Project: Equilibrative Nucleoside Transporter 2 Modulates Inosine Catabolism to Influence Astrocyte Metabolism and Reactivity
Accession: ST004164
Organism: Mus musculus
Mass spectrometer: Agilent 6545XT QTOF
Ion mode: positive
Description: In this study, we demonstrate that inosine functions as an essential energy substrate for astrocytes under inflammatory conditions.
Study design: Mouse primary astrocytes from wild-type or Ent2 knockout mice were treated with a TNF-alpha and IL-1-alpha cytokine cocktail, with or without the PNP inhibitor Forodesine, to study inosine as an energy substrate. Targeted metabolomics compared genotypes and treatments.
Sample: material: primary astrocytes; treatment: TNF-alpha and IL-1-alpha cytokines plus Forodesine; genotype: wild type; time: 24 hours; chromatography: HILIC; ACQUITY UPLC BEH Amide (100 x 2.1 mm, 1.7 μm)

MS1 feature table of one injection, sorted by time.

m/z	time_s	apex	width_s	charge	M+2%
111.080	522	4.4e2	5	-	-
122.096	523	3.1e2	7	-	-
320.874	523	2.8e2	5	-	-
125.071	525	3.2e2	7	-	-
155.070	525	3.0e2	8	-	-
194.117	526	9.3e2	247	-	-
130.159	526	3.3e2	9	-	-
165.054	526	3.1e2	7	-	-
225.131	526	6.8e2	243	-	-
901.838	526	4.9e2	28	-	-
992.119	527	4.5e2	33	-	-
826.764	528	4.3e2	4	-	-
250.986	528	3.6e2	14	-	-
84.045	529	2.7e2	3	-	-
79.054	530	3.7e2	25	-	-
109.064	530	3.9e2	7	-	-
992.320	530	2.8e2	6	-	-
139.075	531	3.8e2	33	-	-
156.961	531	3.4e2	7	-	-
122.096	533	3.0e2	6	-	-
992.220	533	4.4e2	11	-	-
902.203	533	3.6e2	5	-	-
130.159	533	3.5e2	9	-	-
991.920	534	4.4e2	18	-	-
107.086	534	3.0e2	2	-	-
992.320	535	3.3e2	3	-	-
261.191	535	3.3e2	4	-	-
174.160	536	5.4e2	13	-	-
902.111	536	3.7e2	15	-	-
344.145	536	8.0e2	17	-	-
707.261	536	6.2e2	18	-	-
188.175	536	3.5e2	12	-	-
901.746	537	3.5e2	5	-	-
129.102	537	3.2e2	3	-	-
177.094	538	4.5e2	6	-	-
128.070	538	3.3e2	14	-	-
86.060	539	1.0e3	118	-	-
55.054	539	3.1e2	16	-	-
263.145	539	1.0e3	18	-	-
275.207	539	1.0e3	9	-	-
139.050	539	5.2e2	165	-	-
180.998	540	5.4e2	147	-	-
399.346	540	3.8e2	48	-	-
400.648	541	8.3e2	10	2	-
177.094	542	3.6e2	5	-	-
992.321	543	3.1e2	6	-	-
375.097	544	3.6e2	49	-	-
109.064	545	4.5e2	36	-	-
139.075	547	3.2e2	9	-	-
137.097	547	3.0e2	14	-	-
992.118	547	2.9e2	3	-	-
992.217	548	3.3e2	3	-	-
123.117	548	2.9e2	5	-	-
130.159	549	2.8e2	4	-	-
421.328	549	2.8e2	6	-	-
413.264	549	2.5e2	3	-	-
155.070	549	2.5e2	5	-	-
165.054	551	2.7e2	6	-	-
152.070	553	4.0e2	5	-	-
155.070	555	3.1e2	7	-	-
130.159	555	3.0e2	5	-	-
156.961	556	4.7e2	147	-	-
421.328	556	2.8e2	3	-	-
551.327	557	4.7e2	21	-	-
252.162	557	1.3e3	8	2	-
84.045	558	4.4e2	7	-	-
79.054	558	3.7e2	9	-	-
901.925	558	3.5e2	3	-	-
138.951	558	3.0e2	7	-	-
183.101	559	3.1e2	9	-	-
137.097	560	3.4e2	15	-	-
116.071	560	3.0e2	3	-	-
122.096	561	3.6e2	4	-	-
250.987	561	3.1e2	29	-	-
111.044	562	2.7e2	2	-	-
544.678	563	2.9e2	3	-	-
182.081	563	2.8e2	12	-	-
544.877	563	5.5e2	6	-	-
55.054	564	3.0e2	4	-	-
545.079	564	3.0e2	3	-	-
138.951	565	2.7e2	2	-	-
411.673	565	3.3e2	9	-	-
153.091	567	3.7e2	15	-	-
235.060	567	5.7e2	167	-	-
330.231	568	1.3e3	42	-	-
359.123	568	6.5e2	167	-	-
430.159	569	3.4e2	4	-	-
124.076	569	3.4e2	3	-	-
125.071	569	3.1e2	10	-	-
128.070	569	3.2e2	10	-	-
205.035	571	4.1e2	61	-	-
79.054	571	3.3e2	13	-	-
111.080	572	5.3e2	15	-	-
375.097	572	3.7e2	38	-	-
70.065	572	3.1e2	13	-	-
138.951	572	3.6e2	5	-	-
147.168	573	2.6e2	4	-	-
84.045	574	4.0e2	9	-	-
122.096	574	3.6e2	4	-	-
139.075	574	3.4e2	19	-	-
137.097	574	3.9e2	6	-	-
413.264	575	3.0e2	8	-	-
128.070	575	3.5e2	7	-	-
130.141	577	3.3e2	8	-	-
155.069	577	3.1e2	5	-	-
165.054	577	3.3e2	4	-	-
138.951	577	3.0e2	15	-	-
121.101	579	4.5e2	36	-	-
184.073	579	4.5e2	92	-	-
127.075	579	3.6e2	36	-	-
421.328	579	3.4e2	3	-	-
79.054	579	3.7e2	4	-	-
78.985	580	1.0e3	187	-	-
121.064	580	3.0e2	3	-	-
183.101	580	2.6e2	4	-	-
124.076	580	3.1e2	14	-	-
130.159	580	2.9e2	5	-	-
107.086	581	2.5e2	3	-	-
182.081	582	3.0e2	11	-	-
155.070	582	3.0e2	14	-	-
116.071	583	3.3e2	7	-	-
139.075	583	2.9e2	6	-	-
111.080	584	5.0e2	11	-	-
100.076	584	3.3e2	11	-	-
82.914	586	5.0e2	206	-	-
250.986	587	3.5e2	19	-	-
195.138	588	2.4e2	4	-	-
421.328	588	3.0e2	9	-	-
413.264	588	2.9e2	7	-	-
130.141	589	3.6e2	7	-	-
70.065	590	3.0e2	12	-	-
127.074	592	3.4e2	9	-	-
147.169	592	2.8e2	2	-	-
111.044	593	2.8e2	5	-	-
153.091	594	4.1e2	20	-	-
116.071	594	2.9e2	5	-	-
130.159	594	2.8e2	7	-	-
109.064	595	3.7e2	13	-	-
137.097	596	3.7e2	13	-	-
413.264	596	2.9e2	9	-	-
136.062	597	4.4e2	13	-	-
250.986	597	3.5e2	6	-	-
125.071	597	2.7e2	4	-	-
107.086	598	2.9e2	13	-	-
147.169	598	2.8e2	4	-	-
223.044	598	3.0e2	2	-	-
122.096	600	3.3e2	4	-	-
183.102	601	3.3e2	4	-	-
100.076	601	2.8e2	3	-	-
222.112	602	7.4e2	252	-	-
250.986	603	3.6e2	35	-	-
130.141	603	3.3e2	16	-	-
375.097	605	3.2e2	17	-	-
130.159	606	3.4e2	12	-	-
107.086	606	2.8e2	5	-	-
73.084	606	2.7e2	3	-	-
96.080	607	4.3e2	24	-	-
108.044	607	3.1e2	5	-	-
137.097	607	2.9e2	8	-	-
165.054	608	3.6e2	5	-	-
337.141	608	3.0e2	3	-	-
124.076	608	3.5e2	7	-	-
100.075	609	3.0e2	5	-	-
70.065	609	4.4e2	7	-	-
111.080	610	4.8e2	19	-	-
109.064	611	4.8e2	19	-	-
155.070	611	3.1e2	20	-	-
139.075	612	4.0e2	12	-	-
136.062	613	3.6e2	9	-	-
123.055	613	2.5e2	4	-	-
147.169	614	3.8e2	6	-	-
413.264	614	3.2e2	4	-	-
447.343	614	2.6e2	4	-	-
85.910	614	9.1e2	442	-	-
127.074	615	3.8e2	30	-	-
55.054	616	3.0e2	6	-	-
183.101	616	2.8e2	3	-	-
121.101	616	4.8e2	36	-	-
425.361	617	2.8e2	3	-	-
138.951	618	3.4e2	15	-	-
128.070	619	3.6e2	11	-	-
130.141	619	3.3e2	10	-	-
111.080	620	5.0e2	11	-	-
337.141	620	2.3e2	3	-	-
100.075	620	3.0e2	9	-	-
129.102	621	2.5e2	4	-	-
123.055	623	2.8e2	3	-	-
128.070	625	2.9e2	4	-	-
155.070	625	2.7e2	3	-	-
425.361	626	2.6e2	5	-	-
130.159	627	3.8e2	18	-	-
430.160	628	2.9e2	6	-	-
55.054	629	2.8e2	5	-	-
139.075	629	3.9e2	30	-	-
375.098	629	3.1e2	10	-	-
136.062	629	2.8e2	13	-	-
137.097	630	3.9e2	7	-	-
122.096	631	2.6e2	3	-	-
125.060	634	2.7e2	5	-	-
413.265	635	3.3e2	2	-	-
112.076	636	3.0e2	4	-	-
70.066	637	3.7e2	11	-	-
124.077	637	3.3e2	9	-	-
130.142	638	3.0e2	11	-	-
137.096	639	3.0e2	5	-	-
109.064	639	3.9e2	8	-	-
116.071	639	2.4e2	2	-	-
79.054	639	4.2e2	18	-	-
55.054	641	4.5e2	15	-	-
100.075	642	3.5e2	11	-	-
128.070	642	3.0e2	5	-	-
122.096	643	2.9e2	4	-	-
127.075	643	4.3e2	11	-	-
137.096	645	2.6e2	4	-	-
138.066	645	4.0e2	14	-	-
147.169	645	3.6e2	15	-	-
108.044	645	3.0e2	8	-	-
165.054	645	3.0e2	2	-	-
413.265	645	2.8e2	11	-	-
375.097	646	3.3e2	6	-	-
421.328	647	3.8e2	53	-	-
125.071	648	3.3e2	8	-	-
155.070	648	3.1e2	7	-	-
84.045	648	3.7e2	6	-	-
127.075	649	3.9e2	8	-	-
70.066	649	2.5e2	3	-	-
123.117	651	3.0e2	4	-	-
121.064	651	2.8e2	3	-	-
165.054	652	3.1e2	4	-	-
96.080	652	3.6e2	11	-	-
124.076	654	3.5e2	4	-	-
84.045	655	3.1e2	5	-	-
123.055	655	2.4e2	3	-	-
413.264	656	3.4e2	6	-	-
111.080	657	5.4e2	20	-	-
320.873	657	3.2e2	5	-	-
139.075	657	3.4e2	12	-	-
447.343	658	2.5e2	4	-	-
130.142	658	3.4e2	9	-	-
155.070	658	3.4e2	12	-	-
100.075	658	3.2e2	3	-	-
122.096	659	2.9e2	4	-	-
183.101	659	2.7e2	9	-	-
70.065	660	3.0e2	3	-	-
205.035	661	4.8e2	115	-	-
136.062	661	2.6e2	4	-	-
109.064	661	5.1e2	27	-	-
82.065	661	4.0e2	47	-	-
107.086	661	3.3e2	6	-	-
375.097	661	3.1e2	12	-	-
119.087	661	2.5e2	5	-	-
212.095	662	5.7e2	228	-	-
79.054	662	4.1e2	9	-	-
110.096	663	4.9e2	41	-	-
138.951	664	3.2e2	14	-	-
281.048	665	6.6e2	161	-	-
147.169	666	3.3e2	25	-	-
198.196	666	3.2e2	9	-	-
111.044	666	2.9e2	5	-	-
251.982	670	3.0e2	2	-	-
79.054	672	3.8e2	5	-	-
156.139	672	3.1e2	7	-	-
129.101	673	2.8e2	5	-	-
137.097	673	3.6e2	7	-	-
139.075	674	3.5e2	22	-	-
109.064	675	4.3e2	13	-	-
111.080	676	4.5e2	4	-	-
122.096	676	3.8e2	11	-	-
391.283	677	3.2e2	2	-	-
152.070	677	3.1e2	6	-	-
149.023	679	8.4e2	97	-	-
155.070	680	3.3e2	2	-	-
79.054	681	3.6e2	13	-	-
237.195	681	2.7e2	8	-	-
137.097	682	4.0e2	12	-	-
121.064	682	2.9e2	3	-	-
116.071	682	2.7e2	6	-	-
196.169	683	3.5e2	12	-	-
413.264	684	4.7e2	125	-	-
111.044	684	3.0e2	11	-	-
125.095	684	3.3e2	8	-	-
198.196	684	2.9e2	11	-	-
436.112	685	4.4e2	97	-	-
421.328	685	7.3e2	128	-	-
155.070	685	4.0e2	7	-	-
96.080	686	4.3e2	35	-	-
119.087	686	3.4e2	6	-	-
449.358	686	4.2e2	23	-	-
425.361	687	5.0e2	21	-	-
447.343	688	5.9e2	35	-	-
399.346	688	5.9e2	117	-	-
463.316	688	3.6e2	16	-	-
123.116	688	2.9e2	9	-	-
122.096	689	3.5e2	7	-	-
237.195	690	2.7e2	2	-	-
427.376	691	5.8e2	141	-	-
55.054	691	3.3e2	12	-	-
109.064	692	4.5e2	3	-	-
127.074	692	3.8e2	40	-	-
112.077	692	3.0e2	6	-	-
83.050	692	2.8e2	6	-	-
438.100	693	4.6e2	42	-	-
104.071	693	1.3e3	270	-	-
153.091	693	3.9e2	80	-	-
281.048	693	3.2e2	4	-	-
107.086	693	2.8e2	4	-	-
129.101	695	3.2e2	3	-	-
183.101	696	3.9e2	20	-	-
195.138	696	3.6e2	31	-	-
122.096	696	3.3e2	8	-	-
100.075	697	3.7e2	3	-	-
91.054	697	5.3e2	229	-	-
152.070	697	3.1e2	5	-	-
55.054	700	4.3e2	34	-	-
153.138	700	2.6e2	6	-	-
391.284	700	3.4e2	23	-	-
111.044	700	2.9e2	4	-	-
129.102	701	3.0e2	3	-	-
202.105	701	3.8e2	18	-	-
123.117	702	3.6e2	4	-	-
141.091	702	2.9e2	6	-	-
109.064	703	4.7e2	10	-	-
107.086	703	3.9e2	6	-	-
124.077	703	3.5e2	2	-	-
663.452	704	4.6e2	18	-	-
203.222	704	3.1e2	14	-	-
128.070	704	3.0e2	16	-	-
680.477	705	5.0e2	20	-	-
110.096	705	3.4e2	17	-	-
304.898	705	6.4e2	136	-	-
129.102	705	3.1e2	15	-	-
137.097	706	4.2e2	24	-	-
85.065	706	2.9e2	6	-	-
112.077	706	3.0e2	4	-	-
82.065	707	3.5e2	11	-	-
136.062	707	4.1e2	15	-	-
128.070	708	3.3e2	3	-	-
393.285	708	2.6e2	7	-	-
124.086	709	2.6e2	4	-	-
107.086	709	2.8e2	4	-	-
96.080	710	3.6e2	7	-	-
449.358	711	3.5e2	16	-	-
157.169	711	4.0e2	14	-	-
82.065	713	2.9e2	2	-	-
123.116	713	2.8e2	8	-	-
237.195	713	3.1e2	11	-	-
619.180	714	3.9e2	85	-	-
155.070	715	3.7e2	21	-	-
83.049	715	3.6e2	10	-	-
85.084	715	3.7e2	15	-	-
147.169	715	3.0e2	7	-	-
139.050	717	7.1e2	108	-	-
125.071	717	3.7e2	54	-	-
758.218	717	4.5e2	21	1	64
122.096	717	4.0e2	42	-	-
82.065	717	3.1e2	4	-	-
112.095	717	2.5e2	4	-	-
155.070	719	3.1e2	6	-	-
96.080	719	2.7e2	9	-	-
391.284	719	3.2e2	19	-	-
393.286	719	2.4e2	5	-	-
142.122	721	3.0e2	8	-	-
79.054	722	3.7e2	17	-	-
759.218	723	2.7e2	4	-	-
169.085	724	6.3e2	126	-	-
129.102	724	4.0e2	27	-	-
111.044	725	3.2e2	11	-	-
74.096	726	2.7e2	4	-	-
393.286	726	2.6e2	5	-	-
181.123	727	3.1e2	2	-	-
438.099	728	3.1e2	16	-	-
329.156	728	2.7e2	3	-	-
157.169	729	3.5e2	3	-	-
125.096	729	3.7e2	5	-	-
250.891	729	3.2e2	4	-	-
85.084	729	2.4e2	2	-	-
110.096	730	3.1e2	3	-	-
85.065	731	4.3e2	7	-	-
153.138	734	3.5e2	14	-	-
157.169	734	3.4e2	5	-	-
142.122	734	3.3e2	7	-	-
250.986	736	5.2e2	132	-	-
111.044	737	3.2e2	7	-	-
159.168	737	2.7e2	9	-	-
203.222	738	2.9e2	2	-	-
211.133	738	2.8e2	4	-	-
345.129	738	3.1e2	6	-	-
463.316	738	3.0e2	9	-	-
393.286	739	3.0e2	7	-	-
137.097	740	4.9e2	30	-	-
179.106	740	3.1e2	5	-	-
152.070	741	2.6e2	10	-	-
320.873	742	4.0e2	82	-	-
449.358	742	3.9e2	47	-	-
125.095	742	3.4e2	4	-	-
111.044	742	3.2e2	8	-	-
85.084	743	2.3e2	3	-	-
345.129	744	2.4e2	3	-	-
85.065	745	3.7e2	21	-	-
105.954	745	4.0e2	56	-	-
